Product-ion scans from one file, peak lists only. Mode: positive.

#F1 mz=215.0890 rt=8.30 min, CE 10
Peak m/z = 72.081 192.030 192.054 210.044 215.089
relative abundance = 16 11 5 8 1000

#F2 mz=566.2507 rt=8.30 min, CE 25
Peak m/z = 130.050 259.076 277.086 284.129 302.139 303.065 344.129 377.118 395.128 479.197
relative abundance = 61 520 172 217 1000 51 361 52 50 97

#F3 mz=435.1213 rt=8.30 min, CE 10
Peak m/z = 275.047 303.065 312.071 435.121
relative abundance = 5 48 9 1000

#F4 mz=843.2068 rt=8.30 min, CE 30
Peak m/z = 259.075 277.086 287.100 303.065 321.076 339.086 455.149 499.139
relative abundance = 1000 283 42 207 572 69 97 206

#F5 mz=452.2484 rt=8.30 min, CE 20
Peak m/z = 86.096 159.112 160.116 187.107 229.118 300.192 359.198 359.699 361.220 434.148
relative abundance = 258 1000 60 531 50 51 210 70 54 57

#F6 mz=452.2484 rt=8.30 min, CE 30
Peak m/z = 72.080 86.096 159.112 160.116 163.075 181.086 187.107 199.096 276.084 276.123
relative abundance = 99 391 1000 60 68 127 208 128 101 61

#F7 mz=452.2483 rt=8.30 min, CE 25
Peak m/z = 86.096 159.112 160.116 181.086 187.107 199.096 229.118 259.099 276.084 276.124
relative abundance = 326 1000 55 68 317 104 50 77 88 55

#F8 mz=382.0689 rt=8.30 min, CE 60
Peak m/z = 91.054 117.085 117.982 160.988 167.998 194.001 212.012
relative abundance = 62 85 106 52 166 1000 105

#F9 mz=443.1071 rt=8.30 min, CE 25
Peak m/z = 288.048 289.057 302.046 311.051 320.057
relative abundance = 57 69 140 1000 129

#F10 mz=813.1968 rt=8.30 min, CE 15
Peak m/z = 549.085
relative abundance = 1000

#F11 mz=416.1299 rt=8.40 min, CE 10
Peak m/z = 61.037 180.064 181.067 223.132 237.070 240.097 353.071 354.074 372.089 398.069
relative abundance = 175 1000 53 48 67 274 55 55 50 52

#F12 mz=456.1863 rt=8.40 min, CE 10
Peak m/z = 64.896 138.022 148.939 193.146 229.918 280.154 386.871 388.427 448.547 456.185
relative abundance = 12 34 18 19 18 33 18 20 16 1000

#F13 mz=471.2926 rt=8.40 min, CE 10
Peak m/z = 114.066 178.229 229.129 230.133 381.048 471.292
relative abundance = 11 14 201 12 9 1000

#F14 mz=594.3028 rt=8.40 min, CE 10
Peak m/z = 156.836 171.825 177.221 271.933 287.101 355.788 492.775 515.111 558.268 594.302
relative abundance = 9 9 9 9 11 9 10 16 10 1000

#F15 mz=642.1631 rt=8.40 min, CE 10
Peak m/z = 83.867 226.212 227.948 265.118 392.091 466.131 479.099 598.077 615.091 642.162
relative abundance = 19 19 20 24 20 50 23 22 19 1000

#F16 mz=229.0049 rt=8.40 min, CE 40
Peak m/z = 70.065 115.982 116.966 140.977 158.988 168.973
relative abundance = 49 113 66 58 1000 53

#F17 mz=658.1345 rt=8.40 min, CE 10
Peak m/z = 247.108 265.119 266.122 287.100 378.051 394.002 438.112 482.101 512.073 658.134
relative abundance = 48 221 127 63 302 56 46 302 50 1000

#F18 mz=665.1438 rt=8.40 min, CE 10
Peak m/z = 401.033 567.177 665.144
relative abundance = 147 1000 406

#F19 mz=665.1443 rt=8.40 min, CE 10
Peak m/z = 265.118 401.033 567.177 665.145
relative abundance = 76 117 1000 397

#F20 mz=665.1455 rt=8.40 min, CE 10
Peak m/z = 401.035 567.177 665.145
relative abundance = 101 1000 347

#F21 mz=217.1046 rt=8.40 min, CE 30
Peak m/z = 55.933 56.964 114.971 132.982 173.048 176.972 191.059 194.982 199.028 217.105
relative abundance = 41 66 400 64 141 121 48 58 65 1000

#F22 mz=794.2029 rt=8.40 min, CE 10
Peak m/z = 139.958 192.941 232.285 255.764 287.101 288.105 530.091 567.177 575.588 575.649
relative abundance = 62 64 64 74 216 68 133 1000 67 65

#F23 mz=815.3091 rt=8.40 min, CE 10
Peak m/z = 95.877 265.119 271.897 467.210 486.336 551.085 551.200 568.359 617.549 807.618
relative abundance = 42 43 45 40 45 80 1000 40 44 49

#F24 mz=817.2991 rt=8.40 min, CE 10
Peak m/z = 287.100 552.201 553.085 553.188
relative abundance = 68 46 96 1000

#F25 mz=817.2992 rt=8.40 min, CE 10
Peak m/z = 287.101 552.977 553.081 553.189
relative abundance = 75 65 161 1000

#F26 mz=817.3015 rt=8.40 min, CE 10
Peak m/z = 287.101 553.078 553.189
relative abundance = 41 95 1000

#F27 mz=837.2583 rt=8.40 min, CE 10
Peak m/z = 265.119 437.096 465.206 573.143 591.157 600.425 825.610
relative abundance = 68 56 40 281 1000 42 42

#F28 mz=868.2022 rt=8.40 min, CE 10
Peak m/z = 524.136 567.177 604.089
relative abundance = 72 1000 286

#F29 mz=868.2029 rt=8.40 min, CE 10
Peak m/z = 524.133 567.177 604.091
relative abundance = 67 1000 272

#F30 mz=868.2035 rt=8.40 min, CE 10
Peak m/z = 265.119 567.177 604.091
relative abundance = 58 1000 284

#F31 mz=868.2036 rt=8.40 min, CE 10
Peak m/z = 263.754 265.119 287.101 380.224 524.131 537.228 567.177 576.549 604.090 609.616
relative abundance = 55 121 205 55 59 61 1000 60 274 57

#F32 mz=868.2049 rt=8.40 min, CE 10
Peak m/z = 524.136 567.177 604.090 868.203
relative abundance = 75 1000 245 53

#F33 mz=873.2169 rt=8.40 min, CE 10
Peak m/z = 265.119 287.101 529.149 567.177 609.107
relative abundance = 49 43 58 74 1000

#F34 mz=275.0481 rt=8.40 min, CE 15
Peak m/z = 144.081 157.990 191.003 208.006 209.014 232.042 234.021 275.048
relative abundance = 41 143 100 208 43 357 986 1000

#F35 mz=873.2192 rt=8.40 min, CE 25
Peak m/z = 130.050 178.227 259.076 277.086 287.101 303.066 321.076 485.160 529.150 609.108
relative abundance = 44 106 1000 287 99 52 201 401 510 204

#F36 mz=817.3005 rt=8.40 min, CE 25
Peak m/z = 287.101 307.087 325.069 425.130 473.020 473.123 535.179 536.163 553.079 553.189
relative abundance = 245 1000 51 198 76 86 73 95 92 884

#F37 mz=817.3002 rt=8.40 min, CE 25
Peak m/z = 178.227 259.075 263.069 275.048 277.048 287.100 307.088 417.137 425.130 553.189
relative abundance = 88 52 43 89 49 81 1000 68 260 833

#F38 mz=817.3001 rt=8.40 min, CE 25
Peak m/z = 287.101 293.060 307.087 325.070 425.130 473.122 535.180 536.162 553.080 553.188
relative abundance = 238 70 1000 88 231 82 82 115 94 882

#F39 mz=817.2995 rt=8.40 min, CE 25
Peak m/z = 287.100 307.087 324.968 325.070 425.130 473.019 473.123 552.976 553.080 553.188
relative abundance = 705 1000 181 120 271 282 176 95 164 932

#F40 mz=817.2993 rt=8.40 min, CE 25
Peak m/z = 275.048 287.100 293.059 307.088 417.135 425.129 535.178 536.163 553.081 553.189
relative abundance = 110 143 91 1000 54 270 102 99 51 882

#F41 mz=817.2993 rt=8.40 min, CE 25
Peak m/z = 263.069 275.049 277.048 287.101 293.059 307.088 425.130 536.166 553.082 553.189
relative abundance = 64 74 66 163 63 1000 278 55 55 712

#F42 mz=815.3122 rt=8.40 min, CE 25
Peak m/z = 328.151 329.135 346.162 379.150 415.147 446.194 463.221 489.200 507.210 551.199
relative abundance = 415 448 150 280 160 328 128 112 308 1000

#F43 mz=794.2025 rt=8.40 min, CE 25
Peak m/z = 259.076 277.086 303.066 321.076 339.087 344.129 479.197 523.187 530.093 567.177
relative abundance = 1000 333 229 792 120 740 322 173 105 451

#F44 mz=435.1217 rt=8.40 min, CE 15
Peak m/z = 303.065 312.071 435.121
relative abundance = 419 81 1000

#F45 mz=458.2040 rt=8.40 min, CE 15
Peak m/z = 58.065 114.876 246.856 250.930 298.947 328.989 347.054 360.031 440.192 458.203
relative abundance = 32 17 17 16 16 17 18 16 292 1000

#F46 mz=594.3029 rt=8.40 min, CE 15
Peak m/z = 60.021 114.066 178.226 227.288 276.837 319.038 515.114 553.987 576.958 594.302
relative abundance = 10 58 25 8 11 13 12 9 10 1000

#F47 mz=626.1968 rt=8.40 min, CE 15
Peak m/z = 287.101 362.085
relative abundance = 210 1000

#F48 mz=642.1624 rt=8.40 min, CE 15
Peak m/z = 287.100 321.077 363.087 377.067 422.140 437.087 466.129 472.569 479.099 642.161
relative abundance = 40 96 60 41 42 74 459 49 102 1000

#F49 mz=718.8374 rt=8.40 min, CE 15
Peak m/z = 265.118 287.100 345.141 543.106 546.769 586.091 586.150 586.596 587.148 718.836
relative abundance = 206 160 448 145 220 103 176 109 119 1000

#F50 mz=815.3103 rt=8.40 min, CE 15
Peak m/z = 287.100 551.083 551.199 718.314
relative abundance = 52 72 1000 42

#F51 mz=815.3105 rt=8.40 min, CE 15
Peak m/z = 265.118 287.101 392.664 549.086 550.086 551.088 551.199 695.771 708.987 723.560
relative abundance = 70 165 55 65 73 162 1000 61 53 53

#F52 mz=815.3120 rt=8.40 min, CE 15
Peak m/z = 551.199
relative abundance = 1000

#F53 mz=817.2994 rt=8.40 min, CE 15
Peak m/z = 287.100 552.976 553.083 553.188
relative abundance = 108 49 143 1000

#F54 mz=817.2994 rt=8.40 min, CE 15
Peak m/z = 287.100 552.976 553.082 553.188
relative abundance = 119 93 154 1000

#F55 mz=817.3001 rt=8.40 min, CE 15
Peak m/z = 287.100 553.081 553.189
relative abundance = 49 114 1000

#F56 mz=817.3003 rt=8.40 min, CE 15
Peak m/z = 287.100 473.100 552.200 552.977 553.082 553.189
relative abundance = 68 81 48 65 143 1000

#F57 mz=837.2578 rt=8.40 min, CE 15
Peak m/z = 247.108 265.119 309.083 437.094 455.104 553.191 555.138 573.146 574.130 591.158
relative abundance = 53 73 60 477 98 67 49 712 91 1000

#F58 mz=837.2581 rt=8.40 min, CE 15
Peak m/z = 247.108 265.119 309.083 437.093 455.106 553.187 555.136 573.145 574.131 591.158
relative abundance = 82 130 78 346 83 85 50 762 137 1000

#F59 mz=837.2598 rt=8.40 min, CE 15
Peak m/z = 247.108 265.118 309.082 437.094 437.126 455.104 553.189 573.145 574.131 591.158
relative abundance = 183 133 110 524 56 125 91 776 116 1000

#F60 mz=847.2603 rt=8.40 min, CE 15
Peak m/z = 271.034 274.041 275.046 287.100 495.169 538.154 539.156 565.143 582.141 583.149
relative abundance = 42 57 73 106 41 42 173 55 65 1000

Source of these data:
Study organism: Homo sapiens
Title: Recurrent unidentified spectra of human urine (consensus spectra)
